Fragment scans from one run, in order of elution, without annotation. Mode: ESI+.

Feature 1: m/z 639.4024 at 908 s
639.408  999
553.294  22
364.165  20
419.256  20
626.282  19
514.273  18
307.268  17
215.088  17
315.182  16
616.909  14
582.006  14
301.134  14
512.652  14
545.486  14
590.580  13
590.701  13
609.707  13
251.125  13

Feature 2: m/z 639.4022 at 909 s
639.407  999
199.089  35
375.209  34
226.951  26
228.978  25
511.742  24
513.265  24
606.355  23
363.167  22
519.185  22
561.411  20
173.130  19
437.850  19
330.216  19
493.714  19
594.815  19
90.979  18
206.203  18

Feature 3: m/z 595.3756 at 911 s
595.380  999
298.314  26
509.276  20
498.129  17
80.067  17
471.236  17
593.388  17
215.082  16
563.361  16
591.886  16
483.757  15
200.098  15
125.996  14
232.102  14
473.295  14
561.143  14
156.078  13
411.150  13

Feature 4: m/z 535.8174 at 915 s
535.821  999
368.240  102
354.312  100
446.896  84
490.270  79
102.059  76
151.037  76
492.772  76
532.810  74
91.989  73
273.139  71
322.982  71
309.151  66
496.770  65
533.316  65
534.309  65
342.229  61
362.936  61

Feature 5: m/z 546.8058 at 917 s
546.805  999
228.141  695
158.968  670
165.094  646
416.160  573
264.171  536
514.307  536
346.232  524
362.166  524
530.350  524
405.831  512
353.211  500
465.235  500
529.349  500
502.192  487
533.094  475
434.155  463
544.282  463

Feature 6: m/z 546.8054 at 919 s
546.813  999
281.168  349
543.294  349
465.270  342
413.881  329
376.304  322
537.353  309
485.267  295
359.912  288
397.260  288
178.118  282
512.832  282
217.104  275
391.253  275
491.443  261
461.247  255
221.113  248
226.952  248

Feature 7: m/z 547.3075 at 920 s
545.368  999
547.307  904
545.528  824
533.329  809
254.286  761
545.231  745
519.103  729
296.712  650
301.144  650
517.277  650
156.078  634
272.055  618
199.088  571
412.243  571
226.952  555
288.135  555
545.300  555
545.453  555

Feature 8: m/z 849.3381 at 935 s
849.346  999
847.382  105
453.168  103
226.955  98
281.106  98
625.266  86
650.430  83
553.283  77
440.959  71
712.287  71
155.069  67
367.137  67
846.403  65
473.222  60
754.763  60
806.323  59
213.070  57
599.290  57

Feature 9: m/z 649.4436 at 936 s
649.452  999
394.220  84
602.778  67
129.995  64
352.245  64
350.281  62
422.396  62
457.835  61
614.499  61
419.432  60
511.418  60
375.888  58
153.124  56
321.216  56
321.846  55
514.592  55
563.842  55
340.725  54

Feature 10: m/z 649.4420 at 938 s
649.450  999
226.948  91
381.138  65
128.930  58
310.914  56
423.284  56
442.916  56
350.195  54
634.587  54
537.543  53
438.232  52
440.231  51
396.226  48
443.876  48
499.978  48
555.348  48
281.094  47
327.260  47

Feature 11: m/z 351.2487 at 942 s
351.250  999
349.183  709
309.208  122
346.081  84
158.097  76
332.234  73
189.808  70
275.163  67
226.105  66
266.747  66
251.962  64
296.178  61
139.083  60
215.114  60
254.290  60
266.107  60
273.255  60
349.410  58

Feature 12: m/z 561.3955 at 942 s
561.396  999
422.315  111
549.301  111
185.889  94
493.232  94
153.129  92
456.864  92
526.905  90
396.281  88
294.950  84
310.827  84
495.002  77
559.124  75
261.948  73
559.380  67

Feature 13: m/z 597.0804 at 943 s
597.084  999
226.949  130
502.799  78
232.133  75
595.278  67
344.852  66
577.645  62
516.046  57
570.749  54
217.086  53
373.207  51
586.818  51
426.903  50
593.374  49
595.383  48
297.237  45
378.242  45
514.975  45

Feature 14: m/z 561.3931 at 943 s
561.397  999
188.068  49
470.760  48
217.098  47
438.762  46
264.230  45
359.871  45
107.961  43
559.354  41
238.923  40
416.843  40
558.321  40
515.707  39
404.941  38
474.811  38
546.281  38
235.123  37
252.866  37

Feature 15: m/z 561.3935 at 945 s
561.395  999
538.651  50
269.837  45
153.025  43
460.346  43
472.571  42
216.922  40
362.374  40
354.844  39
510.684  38
559.384  38
497.368  37
247.157  36
337.196  36
519.973  36
559.506  36
477.160  35
277.167  34

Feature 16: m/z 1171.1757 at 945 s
597.081  999
598.089  236
599.083  144
592.458  76
1123.680  64
429.275  62
1011.905  61
597.185  60
362.929  57
633.605  54
1004.776  54
1100.536  54
226.949  52
600.083  49
532.258  48

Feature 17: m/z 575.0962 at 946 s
575.101  999
245.094  127
499.061  109
419.096  106
233.033  103
325.073  102
572.448  102
405.027  100
422.110  94
500.076  91
259.072  89
482.059  87
308.068  83
294.994  80
511.485  78
136.113  74
301.027  72
287.025  69

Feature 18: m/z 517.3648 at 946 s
517.372  999
496.992  90
264.871  66
485.277  66
407.903  62
226.955  59
229.131  59
371.157  59
180.054  55
374.704  53
515.357  53
158.961  52
438.700  52
500.980  49

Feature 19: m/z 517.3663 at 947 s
517.369  999
350.266  32
245.237  30
451.397  30
467.389  30
489.270  29
365.697  28
498.404  28
397.201  27
509.992  27
471.884  27
455.538  26
447.359  26
257.071  25
359.829  25
360.747  25
478.988  25
515.359  24

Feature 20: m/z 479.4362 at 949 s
479.441  999
461.430  426
462.425  280
225.143  160
477.327  151
125.107  123
421.361  103
264.081  99
153.160  94
445.265  89
106.969  86
477.399  85
460.402  82
163.197  79
226.145  76
320.965  76
451.998  76
394.263  74

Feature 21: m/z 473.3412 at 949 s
473.346  999
337.858  98
419.338  86
173.081  77
268.159  77
364.127  77
358.841  75
425.938  73
270.976  71
451.663  69
140.061  67
471.312  53

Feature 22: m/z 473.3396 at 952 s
473.346  999
471.184  38
304.299  32
200.950  32
269.131  32
386.997  32
213.026  29
452.302  28
268.958  25
304.258  25
423.829  25
173.080  24
293.103  24
391.958  24
422.846  24
312.144  23
404.301  23
417.908  23

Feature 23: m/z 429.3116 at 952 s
429.316  999
226.949  131
427.281  122
326.303  82
153.052  70
362.947  66
427.327  63
171.034  61
371.164  60
297.343  56
214.239  54
122.971  52
371.233  52
120.982  50
326.127  49

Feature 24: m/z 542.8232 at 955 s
542.828  999
348.235  51
106.054  43
541.240  43
541.302  42
409.217  41
267.165  40
508.217  39
334.272  39
358.753  39
217.103  38
523.200  38
147.117  37
198.965  37
511.818  37
419.261  36
329.741  35
539.805  35

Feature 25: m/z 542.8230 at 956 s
542.827  999
539.814  68
302.933  43
505.534  41
481.308  39
540.317  37
453.302  36
393.212  35
434.234  35
521.995  35
269.974  34
481.247  34
219.902  34
540.366  34
497.768  33
267.168  32
486.290  32
299.286  31

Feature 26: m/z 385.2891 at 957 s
385.290  999
212.962  62
135.121  61
364.237  61
287.281  58
298.264  58
383.224  56
323.319  54
237.148  53
305.310  48
251.899  46

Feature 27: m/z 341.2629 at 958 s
341.267  999
339.359  125
338.335  103
152.201  67
95.083  61
119.091  59
309.242  55
312.334  55
280.157  54
214.088  53
283.888  53
221.783  50
279.275  50
285.143  48
181.092  44
271.337  44

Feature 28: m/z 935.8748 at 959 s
935.878  999
711.277  87
367.130  83
539.208  79
840.343  77
226.956  75
849.315  75
625.245  72
557.182  69
609.780  65
807.313  65
815.323  63
932.874  62
734.682  60
868.271  60
905.780  59
883.352  58
643.270  56

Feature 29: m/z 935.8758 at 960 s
935.886  999
367.157  225
226.946  125
299.096  125
711.274  121
806.337  112
729.373  109
453.173  102
806.835  102
934.372  102
213.070  100
367.130  100
473.182  100
883.371  100
885.239  100
927.401  100
933.953  100
615.190  96

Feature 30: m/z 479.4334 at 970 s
479.437  999
461.424  554
462.433  185
225.136  156
423.381  124
175.119  118
171.065  112
477.320  104
362.269  97
57.923  95
121.061  93
313.972  93
177.063  91
441.293  91
187.144  89
168.064  87
424.370  87
211.183  79

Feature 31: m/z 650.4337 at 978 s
650.443  999
438.219  106
226.947  93
630.469  91
94.125  90
477.874  90
434.811  88
428.744  85
612.995  83
420.847  81
440.227  76
481.387  76
464.747  75
625.875  75
362.940  73
620.389  73
629.215  73
158.965  71

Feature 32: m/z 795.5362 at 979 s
795.541  999
226.958  122
506.923  122
657.300  92
362.970  81
221.120  79
397.376  76
570.868  74
749.336  74
596.783  72
184.878  71
793.009  71
709.122  69
206.947  67
362.921  67
252.873  64
290.882  63
367.142  63

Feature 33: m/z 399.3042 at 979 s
399.306  999
397.312  145
299.153  104
176.901  102
382.282  102
317.164  98
262.057  94
343.188  94
283.270  90
355.216  88
365.743  88
137.099  86
265.951  86
327.714  84
200.949  82
311.933  80
297.296  78
372.016  78

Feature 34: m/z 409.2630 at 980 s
409.268  999
125.066  104
371.167  100
407.288  78
270.207  76
311.234  76
407.197  76
351.190  74
379.245  74
94.970  73
222.195  64
274.072  56

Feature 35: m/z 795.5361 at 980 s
795.544  999
188.098  58
662.822  58
765.418  58
226.955  55
624.828  55
728.427  55
265.954  52
791.596  51
413.291  49
764.455  48
355.294  47
379.291  47
626.466  46
636.484  46
228.951  45
406.244  43
438.912  42

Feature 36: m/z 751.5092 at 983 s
751.517  999
226.948  65
129.992  45
685.179  45
467.200  43
412.174  42
436.360  42
417.318  40
367.145  39
749.579  39
165.168  38
362.916  38
609.456  37
200.946  36
520.028  36
626.611  36
135.040  35
475.982  35

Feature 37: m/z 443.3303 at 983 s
443.332  999
409.265  137
375.255  74
338.121  70
423.357  66
402.765  64
255.201  63
373.888  63
376.324  63
240.889  61
310.981  61
440.222  61
441.773  61
219.073  57
308.882  57
286.914  56
308.287  56
332.854  56

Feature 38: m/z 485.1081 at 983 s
485.111  999
275.113  152
483.308  129
461.401  115
173.086  106
98.099  95
423.325  91
357.308  88
385.154  88
175.158  86
184.083  86
133.040  84
392.276  75
445.218  75
217.101  73
242.247  72
440.272  72
238.950  70

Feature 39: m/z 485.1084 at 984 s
485.112  999
374.889  22
421.202  21
481.784  21
232.127  21
357.361  20
321.279  19
463.919  19
375.190  18
413.416  18
152.002  18
265.958  18
480.025  17
483.355  17
383.439  17
450.057  17
223.068  16
337.142  16

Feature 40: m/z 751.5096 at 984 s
751.516  999
449.074  52
226.954  43
605.092  43
321.978  41
158.961  40
721.322  40
337.921  39
663.438  38
689.945  38
665.418  36
711.085  36
749.261  34
298.938  33
439.276  33
601.172  33
584.992  32
473.143  31

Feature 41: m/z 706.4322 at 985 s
706.443  999
583.431  258
226.952  237
630.394  230
584.436  202
321.721  190
121.057  168
643.014  168
164.008  156
301.348  156
347.100  143
135.121  137
580.965  137
644.363  137
410.851  134
431.266  134
517.517  134
528.711  134

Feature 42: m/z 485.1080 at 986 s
485.112  999
482.285  25
433.326  17
482.441  17
254.023  16
90.975  15
427.442  15
480.478  15
482.824  15
151.152  15
226.955  15
300.050  15
400.217  15
377.866  14
412.300  14
317.366  14
420.222  14
259.277  14

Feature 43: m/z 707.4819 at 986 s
707.490  999
226.964  71
583.429  52
688.426  46
149.812  46
495.178  45
671.381  44
309.001  41
689.424  41
544.608  40
584.435  37
564.508  37
161.116  36
500.356  36
164.012  35
409.286  33
688.513  33
226.943  32

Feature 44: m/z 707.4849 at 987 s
707.487  999
583.440  69
561.329  43
164.007  36
689.880  31
656.263  28
688.183  28
705.377  28
560.801  27
502.236  27
519.800  27
549.845  26
705.474  26
226.949  26
357.175  25
609.273  24
582.831  23
626.435  23

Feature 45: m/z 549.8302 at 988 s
549.834  999
546.836  43
464.272  35
547.356  34
548.323  34
529.850  30
463.245  30
534.621  30
375.297  28
457.480  28
538.826  28
523.337  26
541.338  26
405.213  26
461.140  26
482.281  26
547.812  26
278.255  25

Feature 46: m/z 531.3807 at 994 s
531.387  999
370.254  117
465.236  96
371.149  73
360.211  71
371.260  71
226.946  67
363.770  67
522.337  67
146.115  64
175.134  63
442.271  63
496.309  63
376.193  59
529.385  59
151.008  57
354.102  56
484.339  56

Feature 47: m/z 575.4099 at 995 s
575.412  999
229.155  115
381.216  107
173.091  103
284.133  96
374.219  94
349.060  92
409.294  85
572.314  85
371.168  81
293.321  77
560.251  77
329.908  75
235.099  73
457.166  70
573.043  68
529.356  66
572.819  66

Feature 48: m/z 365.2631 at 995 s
365.264  999
155.110  105
281.993  99
157.010  89
184.986  81
338.777  79
249.259  73
358.407  73
363.298  73
343.154  71
296.990  69
348.031  69

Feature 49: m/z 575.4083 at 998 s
575.412  999
409.021  11
222.148  10
355.242  10
544.613  10
571.386  10
379.392  10
414.797  10
516.372  10
311.304  9
510.397  9
522.596  9
537.331  9
573.157  9
357.835  9
156.068  9
421.680  9
525.663  9

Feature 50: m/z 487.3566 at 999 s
487.358  999
218.167  85
422.294  85
333.174  71
484.282  71
404.829  69
383.291  68
400.221  65
485.354  65
189.981  63
226.954  60
275.113  60
478.770  57
317.210  56
484.313  56
351.254  54
447.153  53
246.039  51

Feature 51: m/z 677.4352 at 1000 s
677.442  999
226.950  156
532.484  101
255.087  97
370.857  92
377.093  86
442.874  85
538.517  85
659.807  81
222.153  79
473.796  79
675.172  77
675.400  77
311.258  75
375.294  75
405.198  75
309.911  74
298.907  72

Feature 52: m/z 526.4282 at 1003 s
526.434  999
509.400  789
185.896  526
205.124  526
173.080  515
221.137  515
309.225  515
455.164  505
177.113  484
132.111  473
208.930  473
352.187  473
442.384  473
514.880  473
311.237  463
315.295  463
328.168  452
348.818  452

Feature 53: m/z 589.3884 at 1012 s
589.389  999
311.257  123
481.002  85
554.977  83
581.329  72
586.356  67
231.130  66
587.419  66
123.942  64
268.051  64
249.114  62
298.921  62
554.838  61
388.836  59
540.403  59
229.204  58
337.098  58
560.642  56

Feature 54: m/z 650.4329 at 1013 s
650.439  999
311.256  579
647.426  154
648.435  95
312.260  90
355.283  90
442.916  85
179.001  81
132.086  76
446.905  76
311.104  73
193.019  72
632.054  70
236.144  67
420.214  67
456.970  66
360.275  64
547.063  64

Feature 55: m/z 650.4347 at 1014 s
650.439  999
311.255  451
438.201  172
396.219  162
647.421  137
647.914  134
312.261  110
648.434  105
438.238  100
296.250  94
305.172  92
420.215  87
611.567  85
310.160  84
359.184  82
590.131  80
151.135  75
345.237  75

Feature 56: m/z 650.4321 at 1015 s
650.438  999
311.256  253
439.230  99
648.433  97
404.930  66
322.275  65
614.361  62
648.786  62
378.208  61
242.908  60
633.927  60
396.211  59
603.981  57
449.150  55
356.297  54
627.454  54
648.568  53
425.215  52

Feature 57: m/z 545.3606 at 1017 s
545.362  999
512.332  177
235.227  79
104.078  72
543.349  71
133.987  64
257.093  62
511.823  62
301.133  61
435.417  60
477.304  60
480.470  60
542.970  60
337.127  58
535.589  57
269.115  55
281.048  55
324.232  55

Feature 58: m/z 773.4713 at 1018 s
365.104  999
773.479  830
366.120  284
226.949  205
430.912  128
642.242  104
311.241  102
268.166  100
362.918  100
155.070  81
232.218  81
482.846  81
305.091  79
299.201  77
120.084  75
158.961  75
94.063  74
97.073  74

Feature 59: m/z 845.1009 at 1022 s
845.104  999
430.906  106
594.800  66
243.787  55
808.024  55
197.970  47
683.665  45
790.286  44
51.985  43
203.965  43
802.300  43
496.925  40
195.054  39
343.234  39
427.294  39
659.332  39
582.780  38
609.103  38

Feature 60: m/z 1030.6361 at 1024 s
1030.636  999
158.981  58
666.482  58
812.345  58
226.950  55
227.186  55
934.550  52
979.401  52
965.313  51
265.967  48
295.124  47
359.860  47
917.506  45
625.451  44
661.394  44
786.476  44
594.345  43
549.422  42

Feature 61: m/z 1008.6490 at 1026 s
1008.657  999
342.214  244
441.272  244
324.216  242
685.441  226
328.188  217
437.298  203
227.176  195
455.311  166
311.197  165
667.450  146
523.374  141
459.274  138
442.270  136
568.397  129
456.305  126
326.237  111
396.267  104

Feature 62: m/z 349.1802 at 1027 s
349.183  999
251.233  76
271.245  76
306.895  73
335.295  71
123.117  69
347.196  69
63.071  68
127.133  68
151.069  68
204.771  68
255.236  65
341.747  65
140.957  60

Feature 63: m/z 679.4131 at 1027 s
679.418  999
648.857  164
677.444  111
204.916  89
498.817  86
163.106  83
184.883  83
629.235  83
529.150  81
324.175  79
634.202  79
348.068  78
518.527  74
282.980  73
560.967  73
666.425  73
677.781  71
477.238  69

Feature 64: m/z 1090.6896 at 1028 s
1090.699  999
846.521  132
355.178  96
430.899  96
788.140  93
1042.300  81
1003.453  76
498.924  72
707.449  72
1044.441  72
1087.030  72
1089.144  72
197.077  70
636.631  70
717.755  70
664.361  69
679.316  69
920.788  67

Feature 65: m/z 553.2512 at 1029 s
553.258  999
287.191  55
419.177  51
551.497  48
551.631  48
225.124  46
285.108  43
448.362  43
391.272  42
535.377  42
539.504  42
360.256  39
429.210  37
159.109  35
449.173  35
479.101  34
129.107  33
447.065  33

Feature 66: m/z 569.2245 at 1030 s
569.229  999
226.955  171
362.924  89
166.091  85
430.906  83
487.186  80
438.292  78
552.814  76
559.766  76
229.961  75
287.211  73
387.158  71
464.897  66
530.529  66
369.139  65
474.651  65
532.351  63
489.504  61

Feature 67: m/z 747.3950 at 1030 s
217.105  999
218.110  214
679.410  156
680.432  127
192.019  78
648.411  72
744.464  72
219.109  67
683.421  67
220.117  66
705.422  66
421.060  60
554.269  60
363.949  59
744.420  57
315.101  56
415.244  56
747.401  56

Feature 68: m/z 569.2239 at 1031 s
569.228  999
158.965  74
430.912  74
470.316  71
227.952  70
566.881  70
181.956  64
159.084  62
297.210  60
285.907  59
532.348  56
111.079  55
362.923  53
566.483  52
431.923  51
474.278  51
503.295  51
216.872  49

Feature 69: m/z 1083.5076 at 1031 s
553.255  999
554.261  304
555.267  164
555.234  122
547.874  81
891.813  78
420.211  77
548.284  75
227.958  72
552.365  72
812.350  72
1042.326  72
1080.766  72
552.772  69
158.969  67
374.181  67
1062.977  67
707.417  66

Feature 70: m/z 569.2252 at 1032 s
569.231  999
362.920  93
566.343  88
226.954  87
430.923  84
567.331  72
490.447  68
403.221  65
360.286  63
533.331  63
129.988  61
567.435  59
470.186  58
565.304  57
186.807  55
412.947  53
566.838  53
537.391  51

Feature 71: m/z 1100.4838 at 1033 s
569.231  999
570.230  378
158.964  123
572.236  99
569.989  96
571.228  96
650.423  94
446.964  93
167.036  78
265.834  76
354.267  76
565.843  75
243.927  70
515.369  70
577.105  70
1032.780  70
504.327  69
355.193  67

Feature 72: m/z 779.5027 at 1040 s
752.703  999
215.138  962
362.924  962
508.936  962
158.965  888
207.989  851
439.309  833
358.196  796
351.179  777
702.839  777
371.164  759
566.860  759
777.503  759
262.896  721
659.082  703
582.381  684
185.078  666
226.945  666

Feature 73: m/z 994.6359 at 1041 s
994.646  999
455.305  303
328.182  266
672.436  254
324.216  226
442.277  209
568.401  207
326.244  206
227.172  203
342.223  201
671.428  187
199.181  172
441.271  161
229.122  144
226.943  136
213.162  130
201.127  124
572.350  122

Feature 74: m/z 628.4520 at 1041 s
628.451  999
625.621  138
581.151  113
625.096  107
626.451  107
226.952  102
357.222  100
558.311  100
356.230  96
531.487  94
173.080  89
274.239  89
567.495  89
145.985  87
389.302  87
340.350  85
342.192  85
295.246  79

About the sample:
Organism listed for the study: Microbial and fungal isolates from lichen
Mass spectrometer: maXis
Study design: Microbial isolates (bacteria, fungi, cyanobacteria) were cultured from a Peltigera hymenina lichen on different agar media and extracted for LC-MS/MS. The data were co-networked with lichen scrape spectra to assign molecules to producer microbes.
Sample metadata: material: agar culture extract
Study: Lichen isolates
